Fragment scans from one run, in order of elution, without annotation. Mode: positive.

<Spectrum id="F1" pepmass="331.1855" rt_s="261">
<mz>331.188 203.105 204.107 267.174 287.198 215.105 227.140 285.181 149.055 269.190 237.164 171.071 199.149 225.130 214.123 315.192 163.073 195.078 228.146 209.185 273.134 303.196 155.068 229.123 228.234 197.130 253.040 313.912</mz>
<rel>100 27 7 3 3 3 2 2 2 2 2 2 2 2 2 2 2 2 2 2 1 1 1 1 1 1 1 1</rel>
</Spectrum>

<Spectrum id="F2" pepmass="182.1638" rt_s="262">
<mz>141.959 113.963 97.969 159.970 182.164 139.035 163.163 81.054 156.134 157.933 165.133</mz>
<rel>100 44 25 24 15 14 13 12 9 9 9</rel>
</Spectrum>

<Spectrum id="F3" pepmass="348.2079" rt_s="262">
<mz>331.190 332.195 203.104 177.125 285.180 333.197 145.064 300.152 315.182 223.111 331.235 334.913 312.040 302.058 228.114 330.179 164.077 329.171 206.138 346.222 281.016 329.204 346.191 288.199 183.062 335.903</mz>
<rel>100 25 16 13 11 11 11 10 10 10 9 9 8 8 8 8 7 7 7 7 7 7 6 5 5 3</rel>
</Spectrum>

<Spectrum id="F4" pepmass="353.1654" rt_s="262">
<mz>351.207 228.114 167.111 201.171 307.195 181.120 219.142 306.217 317.176 208.136 241.111 271.206 275.204 337.219 333.210 258.044 297.200 274.148 332.679 337.196 283.093 287.192 221.263 221.241 224.159</mz>
<rel>100 94 76 72 69 67 64 59 59 55 53 53 53 49 48 44 44 43 35 34 31 20 11 10 10</rel>
</Spectrum>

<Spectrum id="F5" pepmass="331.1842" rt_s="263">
<mz>331.188 203.105 315.197 185.131 285.182 171.079 141.092 152.162 268.216 230.118 129.933 287.217 131.069 110.075 315.250 197.134 189.135 227.139 204.104 257.186 90.977 215.101 251.173 274.151 329.168 157.095 267.173 213.127</mz>
<rel>100 17 7 5 5 5 4 4 4 4 4 4 3 3 3 3 3 3 3 3 3 3 3 3 3 2 2 2</rel>
</Spectrum>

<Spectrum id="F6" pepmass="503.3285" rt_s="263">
<mz>89.058 133.084 261.904 393.261 243.144 175.084 274.065 135.078 177.115 481.261 157.117 117.089 422.298 283.166 221.110 233.170 474.793 478.264 389.170 410.310 211.143 369.144 201.130 145.082 304.037 123.073 376.219 467.320</mz>
<rel>100 82 38 38 36 36 34 33 32 31 30 30 30 29 29 29 29 29 29 28 28 28 27 27 27 26 26 26</rel>
</Spectrum>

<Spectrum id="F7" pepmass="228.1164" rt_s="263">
<mz>107.083 186.962 211.169</mz>
<rel>100 60 58</rel>
</Spectrum>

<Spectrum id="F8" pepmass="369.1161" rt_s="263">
<mz>259.116 305.071 367.209 332.188 219.152 273.179 289.173 314.175 258.953 252.182 351.204 349.188 351.235 243.078 334.218 198.134 261.185 315.179 321.211 325.191 303.244 259.171 265.198 163.079 287.196 337.234 233.170 323.080</mz>
<rel>100 91 70 48 47 46 45 44 43 42 42 40 40 38 38 37 37 37 37 36 35 34 34 32 31 31 30 30</rel>
</Spectrum>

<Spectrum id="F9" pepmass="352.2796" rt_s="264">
<mz>352.281 305.205 219.138 88.080 334.260 188.129 312.370 232.180 197.130 259.201 315.188 157.088 326.684 175.105 319.183 206.138 167.084 159.080 329.039 199.136 337.209 273.178 84.957 181.071 294.175 332.827 308.101 317.209</mz>
<rel>100 40 31 24 22 20 20 19 18 18 18 16 16 16 16 15 15 15 14 14 14 13 13 13 13 12 12 12</rel>
</Spectrum>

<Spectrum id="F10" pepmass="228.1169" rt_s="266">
<mz>228.120 109.105 145.925 95.079 155.975 200.095 168.138 90.979 163.935 186.957 193.144 211.162 204.970</mz>
<rel>100 13 8 8 8 8 7 7 7 6 6 4 2</rel>
</Spectrum>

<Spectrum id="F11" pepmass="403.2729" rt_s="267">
<mz>270.241 271.244 403.277 226.217 272.243</mz>
<rel>100 21 20 3 1</rel>
</Spectrum>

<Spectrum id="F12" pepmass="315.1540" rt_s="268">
<mz>315.155 299.200 187.068 253.188 269.196 251.180 269.159 243.148 191.057 313.311 149.058 239.135 241.127 104.072 231.136 227.105 269.128 271.208 274.808 241.194 261.098 155.105 313.224 165.070 188.075 227.173 281.125 270.330</mz>
<rel>100 39 32 29 22 21 18 15 14 14 13 13 12 12 11 10 10 10 10 9 9 9 8 8 8 8 6 5</rel>
</Spectrum>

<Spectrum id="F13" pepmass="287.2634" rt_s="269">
<mz>226.215 287.267 227.219 270.243 271.250 228.182 127.146 149.130 161.029 227.135</mz>
<rel>100 94 23 19 4 2 1 1 1 1</rel>
</Spectrum>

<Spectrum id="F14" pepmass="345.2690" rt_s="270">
<mz>284.217 270.242 240.235 285.223 343.181 200.198 109.106 226.243 226.215 323.162 249.186 286.228 241.246 335.115 313.211 183.135 228.118 264.050 327.268 271.242 285.173</mz>
<rel>100 47 12 9 9 8 8 7 7 7 6 6 6 6 6 6 5 5 5 5 2</rel>
</Spectrum>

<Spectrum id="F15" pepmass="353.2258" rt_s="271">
<mz>335.219 289.217 307.226 261.220 243.211 173.130 271.208 308.229 203.179 336.223 159.118 290.221 353.231 161.132 333.206 187.146 244.216 171.111 259.205 287.198 204.184 275.155 160.126 317.210 351.214 215.177 137.097 251.157</mz>
<rel>100 95 93 48 43 34 27 27 24 22 20 20 17 17 16 14 12 11 10 10 9 9 9 8 8 7 7 7</rel>
</Spectrum>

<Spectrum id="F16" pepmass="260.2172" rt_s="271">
<mz>260.220 106.083 199.168 147.117 215.089 243.212 243.117 159.136</mz>
<rel>100 41 28 15 11 8 6 6</rel>
</Spectrum>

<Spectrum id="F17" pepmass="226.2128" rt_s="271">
<mz>226.215 191.194 184.209 183.956 184.989 165.071 185.948 175.149 175.008 83.084</mz>
<rel>100 3 3 3 2 2 2 2 2 1</rel>
</Spectrum>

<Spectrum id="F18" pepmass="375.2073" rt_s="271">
<mz>375.209 359.205 270.235 254.215 115.081 277.217 238.136 147.102 357.213 329.212 228.170 373.162 273.184 260.058 323.065</mz>
<rel>100 18 12 11 10 8 7 7 7 6 5 5 5 5 4</rel>
</Spectrum>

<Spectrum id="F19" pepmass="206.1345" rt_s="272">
<mz>206.138 188.126 102.054 170.121 189.137 103.076</mz>
<rel>100 17 11 10 7 4</rel>
</Spectrum>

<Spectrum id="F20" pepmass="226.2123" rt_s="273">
<mz>226.215 128.952</mz>
<rel>100 5</rel>
</Spectrum>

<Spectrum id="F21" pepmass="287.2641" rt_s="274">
<mz>287.267 226.215 270.241 227.219 263.093 285.275 125.094 271.241 105.102 270.157 228.217 285.225 249.183 269.190 191.104 227.742</mz>
<rel>100 93 12 10 4 3 2 2 2 2 2 2 2 2 1 1</rel>
</Spectrum>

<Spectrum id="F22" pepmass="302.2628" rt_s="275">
<mz>226.214 266.247 267.250 227.218 284.255 236.244 257.184 285.256 237.240 248.242 183.176 164.072 266.214 265.246 184.178 101.059 119.078 285.180 173.183 267.894 238.249 245.146 285.226 300.237 256.188 265.178 270.247 170.185</mz>
<rel>100 67 23 22 21 8 8 7 7 7 6 6 5 5 5 5 5 5 4 4 4 4 4 4 3 3 3 3</rel>
</Spectrum>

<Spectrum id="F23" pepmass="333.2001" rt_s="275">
<mz>287.199 331.183 257.191 271.204 316.189 317.209 203.104 315.195 289.142 161.097 269.194 171.079 229.126 149.055 220.120 251.193 191.144 299.182 243.127 259.126 175.076 300.196 273.181 161.134 253.202 288.216 288.250 165.088</mz>
<rel>100 86 50 46 46 43 41 36 35 33 32 31 31 29 29 29 28 28 27 27 26 26 26 26 26 25 25 25</rel>
</Spectrum>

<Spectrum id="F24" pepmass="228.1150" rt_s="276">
<mz>119.082 210.112 157.123 97.991 191.081</mz>
<rel>100 89 53 46 17</rel>
</Spectrum>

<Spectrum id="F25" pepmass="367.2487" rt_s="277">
<mz>365.278 167.105 285.179 307.157 349.194 297.189 351.278 347.216 241.243 155.107 183.115 350.202 189.126 228.106 161.132 324.933 325.101 215.143 280.180 351.111 177.091 321.192 342.155 261.148 289.243 308.272 309.266 229.152</mz>
<rel>100 36 36 21 20 19 18 15 15 14 14 14 13 13 13 13 12 12 12 12 11 11 11 11 11 11 11 10</rel>
</Spectrum>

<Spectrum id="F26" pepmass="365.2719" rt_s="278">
<mz>307.270 321.118 245.196 363.240 127.053 260.111 263.052 321.201 321.155 90.105 326.015 353.877 327.233 319.208 319.186 163.120 276.231 262.215 145.102 294.033 168.092 255.178 363.163 274.177 296.267 349.238 331.193</mz>
<rel>100 60 58 56 53 46 39 37 36 34 32 32 31 30 29 28 28 28 27 27 26 23 23 22 20 18 14</rel>
</Spectrum>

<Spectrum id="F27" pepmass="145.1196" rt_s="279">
<mz>145.120 121.969 103.072 89.062 127.145</mz>
<rel>100 10 10 8 2</rel>
</Spectrum>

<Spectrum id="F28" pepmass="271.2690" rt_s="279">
<mz>240.230 254.242 241.234 235.169 201.079 238.181 189.165 234.121 243.103 212.198 253.173 254.288 254.213 269.259 243.141</mz>
<rel>100 23 18 15 10 10 8 7 7 6 6 6 6 5 3</rel>
</Spectrum>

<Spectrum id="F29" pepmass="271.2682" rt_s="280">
<mz>271.272 240.233 269.265 248.131 171.082 156.966 157.099 254.248 134.099 205.185 224.059 244.217</mz>
<rel>100 46 24 18 13 13 13 11 11 11 9 8</rel>
</Spectrum>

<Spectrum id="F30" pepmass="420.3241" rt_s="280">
<mz>206.136 270.241 111.043 313.217 350.963 146.088 359.202 135.111 252.145 273.147 159.964 379.272 207.141 399.239 383.160 268.223 383.093 384.178 305.174 271.242 342.178 404.239 257.259 359.291 418.250 397.102 418.306 269.229</mz>
<rel>100 68 29 28 27 27 26 26 26 25 24 24 23 22 21 21 21 21 20 19 19 19 18 18 17 16 16 15</rel>
</Spectrum>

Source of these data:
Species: Homo sapiens
MS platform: maXis
Preparation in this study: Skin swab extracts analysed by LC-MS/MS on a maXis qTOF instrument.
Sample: material: skin swab extract
Title: skin swabs
